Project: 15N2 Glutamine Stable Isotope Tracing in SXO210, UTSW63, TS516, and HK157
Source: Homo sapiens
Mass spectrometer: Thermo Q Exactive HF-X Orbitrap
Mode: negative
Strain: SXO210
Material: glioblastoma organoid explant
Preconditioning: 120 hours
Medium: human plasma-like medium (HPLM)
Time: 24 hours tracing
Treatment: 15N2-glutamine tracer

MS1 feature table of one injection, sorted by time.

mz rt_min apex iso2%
141.980 7.47 8.3e4 -
220.917 7.47 7.4e4 -
218.778 7.47 7.0e4 -
304.879 7.47 6.9e4 -
300.883 7.49 2.3e5 -
216.781 7.49 2.2e5 -
298.886 7.49 1.8e5 -
122.976 7.49 1.6e5 -
119.059 7.49 1.6e5 -
212.786 7.49 1.5e5 -
212.024 7.49 1.4e5 -
302.881 7.49 1.2e5 -
254.961 7.49 1.2e5 -
335.903 7.49 8.3e4 -
418.902 7.49 7.4e4 -
114.980 7.49 7.0e4 -
218.920 7.49 6.5e4 -
173.000 7.49 6.3e4 -
141.056 7.49 5.5e4 -
174.829 7.51 5.6e5 -
214.783 7.51 2.4e5 -
174.827 7.51 2.2e5 -
125.097 7.51 1.6e5 -
254.882 7.51 1.3e5 -
283.069 7.51 1.3e5 -
277.051 7.51 1.1e5 -
138.020 7.51 1.0e5 -
154.998 7.51 7.4e4 -
262.910 7.51 6.7e4 -
234.922 7.51 6.6e4 -
196.984 7.51 5.8e4 -
121.031 7.53 7.4e5 -
311.169 7.53 3.5e5 -
275.054 7.53 3.4e5 -
336.899 7.53 2.9e5 -
116.973 7.53 2.1e5 -
272.883 7.53 2.0e5 -
187.101 7.53 1.3e5 -
137.996 7.53 1.1e5 -
297.153 7.53 1.0e5 -
96.977 7.53 9.4e4 -
292.946 7.53 8.5e4 -
118.970 7.53 7.7e4 -
242.176 7.53 7.3e4 -
87.047 7.53 6.1e4 -
126.905 7.53 6.1e4 -
246.057 7.53 5.5e4 -
111.020 7.55 7.6e5 -
232.925 7.55 7.0e5 -
200.024 7.55 5.6e5 -
173.958 7.55 4.9e5 -
205.029 7.55 2.7e5 -
135.971 7.55 2.2e5 -
339.200 7.55 2.1e5 -
288.909 7.55 1.6e5 -
239.060 7.55 1.3e5 -
310.902 7.55 1.2e5 -
326.188 7.55 1.1e5 -
212.054 7.55 1.0e5 -
212.929 7.55 8.3e4 -
257.925 7.55 7.7e4 -
287.912 7.55 7.7e4 -
168.050 7.55 5.5e4 -
265.148 7.57 4.6e5 -
209.934 7.57 4.3e5 -
286.912 7.57 4.0e5 -
174.955 7.57 3.2e5 -
252.884 7.57 1.6e5 -
233.924 7.57 1.3e5 -
155.947 7.57 1.2e5 -
237.092 7.57 1.2e5 -
167.997 7.57 1.1e5 -
159.041 7.57 8.5e4 -
156.944 7.57 8.1e4 -
90.971 7.57 7.4e4 -
232.979 7.58 7.8e5 -
76.970 7.58 4.1e5 -
235.954 7.58 2.9e5 -
165.057 7.58 2.5e5 -
100.986 7.58 1.4e5 -
234.047 7.58 1.4e5 -
250.021 7.58 1.2e5 -
243.062 7.58 8.6e4 -
411.973 7.58 8.5e4 -
96.960 7.58 7.1e4 -
172.916 7.58 6.8e4 -
112.017 7.60 3.9e5 -
155.005 7.60 3.4e5 -
283.103 7.60 2.0e5 -
310.115 7.60 1.9e5 -
304.016 7.60 1.7e5 -
239.004 7.60 1.6e5 -
119.011 7.60 1.4e5 -
77.040 7.60 1.3e5 -
129.092 7.60 1.2e5 -
305.096 7.60 1.1e5 -
224.166 7.60 1.1e5 -
343.051 7.60 9.9e4 -
165.011 7.60 9.6e4 -
334.992 7.60 9.3e4 -
290.088 7.60 8.9e4 -
164.035 7.60 8.2e4 -
133.992 7.60 6.5e4 -
349.073 7.60 6.3e4 -
244.119 7.60 6.1e4 -
288.049 7.62 7.8e5 -
131.046 7.62 2.4e5 -
253.010 7.62 2.2e5 -
304.028 7.62 2.2e5 -
241.092 7.62 1.6e5 -
169.098 7.62 1.5e5 -
214.045 7.62 1.4e5 -
155.038 7.62 1.0e5 -
124.040 7.62 8.4e4 -
243.087 7.62 7.1e4 -
152.044 7.64 7.6e5 -
245.049 7.64 1.8e5 -
187.061 7.64 9.7e4 -
173.082 7.64 8.3e4 -
300.492 7.64 8.3e4 -
282.034 7.64 7.7e4 -
185.082 7.64 7.1e4 -
131.071 7.64 6.0e4 -
318.096 7.66 8.4e5 -
212.065 7.66 7.5e5 -
256.096 7.66 7.0e5 -
197.022 7.66 6.2e5 -
78.959 7.66 5.5e5 -
436.165 7.66 3.7e5 -
261.132 7.66 3.5e5 -
228.039 7.66 3.0e5 -
540.217 7.66 2.2e5 -
101.063 7.66 2.0e5 -
131.059 7.66 2.0e5 -
95.980 7.66 1.9e5 -
452.139 7.66 1.8e5 -
192.988 7.66 1.5e5 -
324.058 7.66 1.5e5 -
265.103 7.66 1.3e5 -
709.243 7.66 1.2e5 -
469.169 7.66 1.2e5 -
212.075 7.66 1.1e5 -
284.111 7.66 1.1e5 -
110.025 7.66 1.1e5 -
126.020 7.66 8.1e4 -
124.004 7.66 7.9e4 -
299.088 7.68 9.3e5 11
310.126 7.68 6.2e5 -
178.072 7.68 6.1e5 -
165.015 7.68 5.7e5 -
168.018 7.68 4.2e5 -
302.101 7.68 4.1e5 -
152.996 7.68 3.4e5 -
72.009 7.68 2.5e5 -
215.056 7.68 2.4e5 -
341.150 7.68 2.3e5 -
168.043 7.68 2.1e5 -
320.073 7.68 2.0e5 -
118.075 7.68 1.7e5 -
179.014 7.68 1.4e5 -
96.977 7.68 1.2e5 -
147.030 7.68 1.1e5 -
111.009 7.68 1.0e5 -
221.049 7.68 7.5e4 -
199.061 7.68 6.0e4 -
292.016 7.70 6.8e5 -
88.025 7.70 5.8e5 -
271.102 7.70 4.1e5 -
283.030 7.70 3.3e5 -
166.013 7.70 2.3e5 -
102.064 7.70 1.7e5 -
143.108 7.70 1.5e5 -
413.072 7.70 1.4e5 -
360.011 7.70 1.3e5 -
223.029 7.70 1.2e5 -
96.020 7.70 1.2e5 -
121.026 7.70 1.2e5 -
289.996 7.70 1.0e5 -
135.045 7.70 1.0e5 -
336.047 7.70 1.0e5 -
134.047 7.70 8.9e4 -
242.985 7.70 7.3e4 -
136.863 7.70 7.1e4 -
88.056 7.72 6.0e5 -
130.064 7.72 3.9e5 -
361.008 7.72 3.7e5 -
225.215 7.72 3.5e5 -
239.077 7.72 3.0e5 -
125.900 7.72 2.6e5 -
242.052 7.72 2.2e5 -
189.077 7.72 2.2e5 -
251.918 7.72 2.1e5 -
367.106 7.72 2.0e5 -
143.035 7.72 1.7e5 -
157.006 7.72 1.6e5 -
154.966 7.72 1.4e5 -
230.017 7.72 1.3e5 -
116.935 7.72 1.3e5 -
341.072 7.72 1.2e5 -
281.249 7.72 1.2e5 -
319.099 7.72 1.2e5 -
192.088 7.72 1.1e5 -
191.056 7.72 9.9e4 -
89.040 7.72 9.7e4 -
173.046 7.72 7.8e4 -
269.249 7.72 7.8e4 -
257.043 7.72 7.1e4 -
188.021 7.74 7.3e5 -
333.048 7.74 4.9e5 -
211.001 7.74 4.1e5 -
190.018 7.74 2.8e5 -
253.915 7.74 2.6e5 -
215.092 7.74 2.1e5 -
277.059 7.74 1.8e5 -
149.046 7.74 1.8e5 -
201.077 7.74 1.7e5 -
154.967 7.74 1.5e5 -
119.060 7.74 1.1e5 -
355.010 7.74 1.0e5 -
163.062 7.74 8.6e4 -
89.037 7.76 1.0e6 -
136.991 7.76 2.8e5 -
203.995 7.76 2.1e5 -
167.060 7.76 1.7e5 -
199.170 7.76 1.6e5 -
241.217 7.76 7.7e4 -
165.059 7.77 1.1e6 -
294.069 7.77 4.8e5 -
252.884 7.77 4.6e5 -
381.111 7.77 3.8e5 -
121.055 7.77 2.6e5 -
184.062 7.77 2.3e5 -
171.833 7.77 2.2e5 -
173.831 7.77 1.5e5 -
202.998 7.77 1.2e5 -
110.976 7.79 1.2e6 -
297.973 7.79 8.7e5 -
254.882 7.79 5.7e5 -
258.982 7.79 4.3e5 -
260.980 7.79 3.6e5 -
140.072 7.81 5.4e5 -
134.866 7.81 4.6e5 -
167.837 7.81 4.1e5 -
136.863 7.81 3.6e5 -
304.071 7.81 3.3e5 -
139.007 7.81 2.3e5 -
328.963 7.81 2.1e5 -
164.979 7.83 1.2e6 -
183.963 7.83 9.5e5 -
88.042 7.83 9.2e5 -
319.007 7.83 7.5e5 -
168.036 7.83 6.4e5 -
77.040 7.83 5.0e5 -
306.077 7.83 4.2e5 -
418.001 7.83 3.0e5 -
347.103 7.83 3.0e5 -
88.056 7.83 2.8e5 -
335.095 7.83 2.6e5 -
171.834 7.83 2.5e5 -
255.009 7.83 2.3e5 -
106.981 7.83 1.8e5 -
327.181 7.83 1.8e5 -
227.202 7.83 1.3e5 -
77.807 7.83 1.3e5 -
86.025 7.83 1.1e5 -
257.925 7.85 1.1e6 -
290.088 7.85 8.5e5 -
197.940 7.85 7.9e5 -
259.921 7.85 6.7e5 -
187.098 7.85 6.4e5 -
174.964 7.85 5.7e5 -
380.906 7.85 5.4e5 -
111.947 7.85 5.2e5 -
356.915 7.85 4.8e5 -
326.065 7.85 4.0e5 -
260.918 7.85 3.9e5 -
108.033 7.85 3.0e5 -
132.946 7.85 2.6e5 -
309.171 7.85 2.6e5 -
268.902 7.85 2.4e5 -
403.195 7.85 2.3e5 -
433.975 7.85 1.6e5 -
344.937 7.85 1.4e5 -
135.895 7.85 1.3e5 -
127.897 7.85 1.3e5 -
288.909 7.87 1.0e6 -
87.009 7.87 1.0e6 -
336.899 7.87 9.8e5 -
125.007 7.87 8.6e5 -
197.958 7.87 8.6e5 -
254.939 7.87 6.9e5 -
165.040 7.87 6.9e5 -
311.912 7.87 5.6e5 -
234.931 7.87 4.7e5 -
233.924 7.87 3.9e5 -
253.942 7.87 3.5e5 -
137.941 7.87 3.4e5 -
406.903 7.87 3.4e5 -
145.051 7.87 3.1e5 -
89.040 7.87 2.8e5 -
81.953 7.87 2.5e5 -
335.902 7.87 2.5e5 -
137.024 7.89 1.2e6 -
329.923 7.89 1.1e6 -
110.899 7.89 1.0e6 -
75.009 7.89 1.0e6 -
112.999 7.89 7.9e5 -
102.020 7.89 7.8e5 -
72.943 7.89 6.0e5 -
70.946 7.89 5.9e5 -
143.989 7.89 5.3e5 -
251.945 7.89 5.1e5 -
96.922 7.89 4.9e5 -
212.929 7.89 4.9e5 -
125.004 7.89 4.8e5 -
162.982 7.89 4.7e5 -
142.051 7.89 3.8e5 -
129.032 7.89 3.7e5 -
124.014 7.89 3.4e5 -
203.093 7.89 3.0e5 -
135.031 7.89 2.9e5 -
199.954 7.89 2.9e5 -
349.072 7.89 2.9e5 -
396.865 7.89 2.9e5 -
123.996 7.89 2.5e5 -
200.951 7.89 2.5e5 -
118.993 7.89 2.3e5 -
159.984 7.89 2.2e5 -
277.931 7.89 2.1e5 -
80.975 7.89 2.1e5 -
315.905 7.89 2.0e5 -
301.932 7.89 2.0e5 -
112.896 7.89 1.9e5 -
164.035 7.89 1.6e5 -
173.046 7.89 1.5e5 -
125.001 7.89 1.3e5 -
176.056 7.89 9.3e4 -
276.932 7.91 1.1e6 -
124.004 7.91 1.1e6 -
117.019 7.91 1.0e6 -
88.004 7.91 8.2e5 -
347.075 7.91 7.4e5 -
246.057 7.91 6.4e5 -
331.072 7.91 5.8e5 -
302.928 7.91 4.5e5 -
176.826 7.91 4.0e5 -
116.973 7.91 3.9e5 -
112.986 7.91 3.8e5 -
129.019 7.91 3.3e5 -
199.937 7.91 2.8e5 -
159.066 7.91 2.6e5 -
85.004 7.91 2.6e5 -
115.004 7.91 2.4e5 -
275.935 7.91 2.3e5 -
92.930 7.91 2.2e5 -
127.015 7.91 2.1e5 -
439.876 7.91 1.9e5 -
248.054 7.91 1.6e5 -
169.098 7.91 1.6e5 -
183.033 7.93 1.2e6 -
337.071 7.93 9.9e5 -
132.030 7.93 7.0e5 -
225.216 7.93 6.3e5 -
77.040 7.93 5.3e5 -
121.026 7.93 3.8e5 -
123.034 7.93 2.9e5 -
379.083 7.93 2.8e5 -
131.957 7.93 2.7e5 -
157.051 7.93 1.9e5 -
130.087 7.93 1.7e5 -
163.004 7.93 1.5e5 -
218.986 7.93 1.5e5 -
179.035 7.93 1.1e5 -
134.895 7.94 9.5e5 -
121.005 7.94 8.8e5 -
172.832 7.94 8.2e5 -
377.086 7.94 8.0e5 -
134.865 7.94 7.2e5 -
116.035 7.94 5.5e5 -
136.863 7.94 4.5e5 -
325.185 7.94 4.1e5 -
173.831 7.94 3.9e5 -
136.892 7.94 3.6e5 -
272.071 7.94 2.8e5 -
72.993 7.94 2.8e5 -
284.268 7.94 2.5e5 -
479.118 7.94 2.4e5 -
339.200 7.94 2.3e5 -
231.018 7.94 2.1e5 -
121.022 7.94 1.6e5 -
132.868 7.96 1.2e6 -
185.030 7.96 4.1e5 -
169.834 7.96 4.0e5 -
184.984 7.96 3.9e5 -
265.148 7.96 3.8e5 -
196.065 7.96 3.3e5 -
144.992 7.96 2.7e5 -
215.056 7.96 1.9e5 -
300.490 7.96 1.8e5 -
137.987 7.96 1.5e5 -
